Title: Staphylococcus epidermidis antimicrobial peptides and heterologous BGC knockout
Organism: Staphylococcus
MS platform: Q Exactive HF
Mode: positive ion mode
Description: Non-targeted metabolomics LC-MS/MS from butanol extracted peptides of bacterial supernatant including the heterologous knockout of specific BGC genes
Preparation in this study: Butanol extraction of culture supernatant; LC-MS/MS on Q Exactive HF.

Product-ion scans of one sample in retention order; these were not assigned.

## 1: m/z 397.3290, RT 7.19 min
VS (> 70 %): 397.329 | M (10–30 %): 303.344 | W (≤ 10 %): 92.952 165.183 239.946 260.838 303.308 308.172

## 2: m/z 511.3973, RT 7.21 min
VS (> 70 %): 511.398 | M (10–30 %): 217.416 217.442 303.340 | W (≤ 10 %): 51.760 56.856 116.250 223.415

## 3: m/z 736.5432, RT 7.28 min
VS (> 70 %): 74.097 | M (10–30 %): 57.071 495.266 | W (≤ 10 %): 219.136 383.140 439.205 551.329 607.393

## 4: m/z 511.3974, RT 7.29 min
VS (> 70 %): 511.398 | M (10–30 %): 303.335 | W (≤ 10 %): 78.983 121.062 189.008

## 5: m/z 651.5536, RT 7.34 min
VS (> 70 %): 651.552 | M (10–30 %): 74.097 303.337 | W (≤ 10 %): 58.994 83.020 115.130 299.920

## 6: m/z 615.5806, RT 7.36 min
VS (> 70 %): 615.583 | S (30–70 %): 217.766 | W (≤ 10 %): 73.988 262.331 303.340 439.797 456.844 515.164 531.423

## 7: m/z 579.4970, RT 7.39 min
VS (> 70 %): 579.493 | M (10–30 %): 71.086 95.086 219.120 219.146 | W (≤ 10 %): 55.055 57.070 69.070 81.070 83.086 232.120 296.303 310.310

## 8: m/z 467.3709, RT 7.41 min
VS (> 70 %): 282.279 467.372 | M (10–30 %): 219.143 254.250 | W (≤ 10 %): 51.929 72.045 92.097 105.010 126.936 170.121 219.117 223.794 254.280 303.330

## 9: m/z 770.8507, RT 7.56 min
VS (> 70 %): 226.951 | S (30–70 %): 90.977 158.964 | W (≤ 10 %): 294.937 362.926

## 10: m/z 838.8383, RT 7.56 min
VS (> 70 %): 226.951 | S (30–70 %): 90.977 158.964 | M (10–30 %): 362.926 | W (≤ 10 %): 294.939 430.913

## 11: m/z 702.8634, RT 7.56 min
VS (> 70 %): 226.951 | S (30–70 %): 90.977 158.964 | W (≤ 10 %): 362.927

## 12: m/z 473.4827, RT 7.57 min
VS (> 70 %): 226.253 254.284 | M (10–30 %): 473.483 | W (≤ 10 %): 58.066

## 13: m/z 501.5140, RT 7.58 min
VS (> 70 %): 254.284 | S (30–70 %): 226.253 | M (10–30 %): 254.249 282.279 282.316 501.519 | W (≤ 10 %): 58.066 72.045 276.270

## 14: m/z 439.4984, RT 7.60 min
VS (> 70 %): 226.252 254.284 | S (30–70 %): 439.503 | M (10–30 %): 219.123 226.215 303.332 | W (≤ 10 %): 60.904 99.970 175.100 226.225 254.253 339.199 393.253

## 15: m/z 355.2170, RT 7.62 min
VS (> 70 %): 355.217 | M (10–30 %): 91.058 340.192 | W (≤ 10 %): 73.047 76.953 198.127 218.941 218.977 219.129 219.149 226.772 233.094 240.805 280.812 285.009 303.328 308.809 332.791 339.185
